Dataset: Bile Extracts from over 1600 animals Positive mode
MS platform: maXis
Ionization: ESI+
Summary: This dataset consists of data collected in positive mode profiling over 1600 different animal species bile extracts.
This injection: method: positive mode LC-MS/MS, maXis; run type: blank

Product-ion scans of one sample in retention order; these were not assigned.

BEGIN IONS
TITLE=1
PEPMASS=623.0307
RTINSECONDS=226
125.990 40
204.976 44
269.941 49
287.946 42
289.945 78
290.926 64
291.933 41
311.949 45
329.957 44
331.951 132
351.962 86
352.947 47
353.955 51
393.971 266
395.966 60
413.976 167
415.973 165
455.987 188
457.983 51
475.993 249
477.987 406
478.988 46
494.010 36
540.006 999
541.007 126
558.017 353
559.024 39
623.032 836
END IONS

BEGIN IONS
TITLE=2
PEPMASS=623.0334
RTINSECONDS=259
125.990 42
269.935 53
287.949 61
289.944 74
290.926 46
291.938 49
329.957 41
331.955 140
333.950 61
349.969 38
351.959 105
353.955 46
373.967 56
393.969 252
395.969 54
411.974 44
413.978 174
415.971 153
455.988 200
457.983 70
475.993 232
477.990 402
478.984 55
540.006 999
541.008 92
558.019 331
559.018 48
623.033 868
END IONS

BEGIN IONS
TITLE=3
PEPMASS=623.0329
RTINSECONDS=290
125.991 42
269.937 49
287.943 50
289.942 85
290.926 40
309.953 45
311.950 45
331.951 92
333.949 65
351.963 72
353.951 42
373.962 45
393.971 215
395.965 36
413.975 173
414.968 36
415.971 125
416.958 44
455.988 196
457.981 69
475.994 236
477.989 438
478.986 56
540.005 953
541.009 118
558.018 336
559.014 46
623.032 999
END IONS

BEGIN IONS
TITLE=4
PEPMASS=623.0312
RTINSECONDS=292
245.937 38
247.928 38
269.936 36
287.946 55
289.944 83
290.924 41
291.937 44
331.955 117
333.947 38
351.958 82
352.946 50
353.951 49
373.963 64
391.977 45
393.972 209
413.976 164
415.972 155
416.961 40
455.987 210
457.985 82
475.994 250
477.990 436
478.983 37
540.005 999
541.008 119
558.018 340
559.022 43
623.033 892
END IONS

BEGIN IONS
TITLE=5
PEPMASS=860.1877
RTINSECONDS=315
181.041 56
239.160 999
240.166 215
241.069 150
242.065 48
386.084 37
418.814 37
643.923 71
644.007 380
645.005 103
648.110 44
END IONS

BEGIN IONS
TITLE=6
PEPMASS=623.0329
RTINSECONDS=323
125.989 42
248.979 47
287.943 45
289.944 70
290.932 48
291.941 46
292.916 34
311.951 38
329.958 39
331.951 126
333.949 34
351.959 58
352.953 47
353.949 42
373.967 40
393.970 192
395.971 47
413.978 182
415.973 116
455.987 197
457.979 60
475.994 232
477.987 424
478.973 61
540.005 999
541.015 106
558.017 367
623.032 911
END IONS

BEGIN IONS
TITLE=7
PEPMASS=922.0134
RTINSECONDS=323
184.081 19
206.832 18
269.869 21
301.147 30
354.915 19
374.860 19
453.975 20
504.939 20
619.925 19
644.006 21
677.938 34
790.003 41
922.012 999
END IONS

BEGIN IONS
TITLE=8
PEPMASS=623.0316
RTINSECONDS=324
245.939 37
287.947 49
289.944 60
290.925 57
291.942 45
311.948 36
329.960 44
331.952 113
333.948 41
349.959 35
351.963 86
353.954 53
393.973 243
395.966 51
413.974 169
414.959 40
415.974 176
437.198 53
455.986 192
457.984 64
475.994 247
477.986 427
478.996 54
540.005 955
541.012 113
558.015 298
623.032 999
END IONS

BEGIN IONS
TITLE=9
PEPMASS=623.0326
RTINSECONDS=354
125.989 43
204.975 36
269.936 42
287.950 62
289.945 54
290.928 36
291.937 39
329.952 55
331.955 137
333.953 42
351.953 65
353.954 47
354.942 37
373.960 43
393.970 228
395.970 52
413.976 135
415.972 126
416.967 36
455.984 202
457.978 77
475.991 246
477.989 440
478.978 55
540.010 999
541.004 111
558.014 317
623.032 874
END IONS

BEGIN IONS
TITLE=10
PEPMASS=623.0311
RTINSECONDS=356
204.975 38
269.935 39
287.946 52
289.943 78
290.927 37
291.936 44
309.946 73
329.957 57
331.954 121
333.961 41
351.960 103
353.954 52
373.962 52
391.978 49
393.967 186
395.965 49
413.974 126
415.968 137
455.987 188
457.980 66
475.994 248
477.987 392
478.984 55
539.863 40
540.005 999
541.013 116
558.016 383
623.032 916
END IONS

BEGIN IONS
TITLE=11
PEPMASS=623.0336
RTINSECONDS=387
204.971 42
245.937 49
267.937 40
269.940 78
287.947 71
289.942 58
290.922 49
292.921 54
331.959 135
351.957 146
353.957 47
373.960 44
391.976 42
393.971 266
413.976 176
414.971 44
415.970 156
416.963 57
455.985 193
457.970 85
475.991 213
477.991 441
478.985 76
540.005 999
541.011 99
558.020 292
559.025 69
623.034 951
END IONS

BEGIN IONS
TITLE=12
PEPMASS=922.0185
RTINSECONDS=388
216.088 32
301.141 999
302.138 114
303.146 57
320.150 28
382.866 35
484.892 33
643.937 62
644.014 104
922.019 903
END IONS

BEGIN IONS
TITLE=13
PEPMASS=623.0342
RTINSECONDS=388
204.974 47
269.943 47
289.941 75
290.930 47
291.942 41
292.928 45
309.949 46
331.953 142
351.958 115
352.949 41
353.945 39
373.964 45
393.973 280
395.966 48
413.978 137
415.976 158
455.989 237
457.981 125
475.991 316
477.988 446
478.990 80
495.995 45
539.896 81
540.005 999
541.008 111
558.021 362
559.024 53
623.030 914
END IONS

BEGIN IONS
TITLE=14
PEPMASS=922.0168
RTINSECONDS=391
184.074 45
216.921 47
226.952 41
301.066 37
301.139 914
302.150 100
303.152 55
319.153 33
588.823 33
643.914 31
643.976 69
644.019 94
861.028 31
922.015 999
END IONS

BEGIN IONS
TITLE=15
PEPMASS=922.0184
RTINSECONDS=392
136.008 37
240.140 34
297.234 33
301.140 754
302.084 34
302.145 143
303.139 47
643.907 31
643.988 66
664.574 44
922.019 999
END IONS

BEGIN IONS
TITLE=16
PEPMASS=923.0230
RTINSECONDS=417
174.861 243
226.959 171
249.132 161
301.143 915
301.190 235
302.149 442
513.834 173
532.897 207
548.649 175
570.543 199
677.990 187
789.989 375
840.512 178
923.015 999
END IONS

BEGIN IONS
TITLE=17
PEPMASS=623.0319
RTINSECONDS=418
125.990 55
287.944 56
289.940 78
290.925 46
309.945 55
331.951 171
333.946 49
349.964 46
351.955 76
352.933 48
373.966 77
391.974 58
393.972 221
395.956 67
413.970 156
415.922 41
415.974 127
416.960 57
455.983 204
456.986 41
457.990 52
475.989 200
477.990 449
540.003 975
541.007 142
558.017 313
559.028 48
623.033 999
END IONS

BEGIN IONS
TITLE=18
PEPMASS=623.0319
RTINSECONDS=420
287.951 79
288.924 37
289.945 110
290.923 47
291.933 48
311.945 68
329.947 37
331.951 130
349.962 45
351.964 72
352.941 79
353.952 43
373.972 45
391.974 53
393.970 241
413.975 138
415.968 117
455.985 207
457.984 48
475.999 192
477.989 412
478.971 53
520.005 44
540.005 967
541.009 146
558.011 258
559.015 43
623.035 999
END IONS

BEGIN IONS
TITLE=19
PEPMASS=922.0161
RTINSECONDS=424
146.979 45
200.950 53
297.228 40
301.063 38
301.138 197
436.955 38
543.492 36
790.007 35
922.014 999
END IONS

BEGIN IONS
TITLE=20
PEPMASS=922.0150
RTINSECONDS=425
184.074 58
216.920 37
226.953 55
241.088 45
301.144 288
302.143 59
598.460 34
790.019 37
806.554 33
922.008 999
END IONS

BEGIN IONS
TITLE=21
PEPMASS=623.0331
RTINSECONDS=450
204.976 59
247.922 52
289.940 85
290.010 45
291.942 73
329.959 52
331.953 164
333.948 50
351.957 78
352.936 49
353.955 47
371.974 48
373.958 61
393.973 394
395.965 49
413.976 149
415.970 187
416.961 50
455.987 223
457.981 57
475.994 208
477.986 434
478.997 50
539.933 119
540.004 999
541.018 108
558.011 271
623.029 768
END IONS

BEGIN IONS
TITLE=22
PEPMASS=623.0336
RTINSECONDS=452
247.934 64
289.944 70
290.002 46
290.918 46
291.928 58
311.950 59
331.949 128
333.956 68
349.961 53
351.964 110
352.937 66
353.951 63
373.951 46
393.972 206
413.971 123
414.969 50
415.972 152
416.952 52
455.991 271
457.980 91
475.998 256
477.989 367
478.973 62
540.006 999
541.005 164
558.014 427
559.009 48
623.034 862
END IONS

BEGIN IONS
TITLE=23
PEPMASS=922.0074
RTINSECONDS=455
174.007 50
200.950 159
218.918 71
270.963 66
301.084 52
301.143 254
301.209 54
302.127 58
644.001 69
678.095 56
789.973 67
922.012 999
END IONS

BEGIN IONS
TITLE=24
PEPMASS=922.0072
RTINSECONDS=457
135.003 45
158.959 49
184.074 49
222.879 45
226.948 122
301.137 256
302.122 84
324.988 52
457.901 43
502.325 45
540.801 40
781.550 49
834.798 49
922.011 999
END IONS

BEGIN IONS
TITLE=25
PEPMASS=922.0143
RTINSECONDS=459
146.979 80
158.965 36
226.939 44
301.137 198
302.141 57
468.819 43
514.877 37
561.250 37
574.346 42
678.975 40
747.472 37
781.560 46
783.577 37
789.948 50
806.553 42
922.021 999
END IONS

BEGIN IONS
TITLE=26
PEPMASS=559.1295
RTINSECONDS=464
224.073 57
225.048 68
226.951 115
301.062 55
357.066 70
559.123 999
END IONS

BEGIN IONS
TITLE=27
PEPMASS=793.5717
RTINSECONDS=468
120.972 49
124.995 60
146.981 94
158.961 55
184.073 999
185.049 50
185.074 133
186.083 98
200.952 100
208.062 52
208.888 60
216.928 121
226.957 102
265.205 46
731.499 59
769.472 52
793.568 516
END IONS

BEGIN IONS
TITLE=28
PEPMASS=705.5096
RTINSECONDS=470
104.106 39
134.997 23
153.054 23
184.074 999
193.119 21
226.952 78
705.511 405
END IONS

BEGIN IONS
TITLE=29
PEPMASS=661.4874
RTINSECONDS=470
135.005 67
158.950 56
206.893 67
216.918 82
226.948 51
286.920 42
301.159 46
321.853 42
661.483 999
END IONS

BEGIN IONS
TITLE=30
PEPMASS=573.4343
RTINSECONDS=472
134.999 53
176.071 42
196.857 44
311.287 43
320.270 44
335.167 40
573.438 999
END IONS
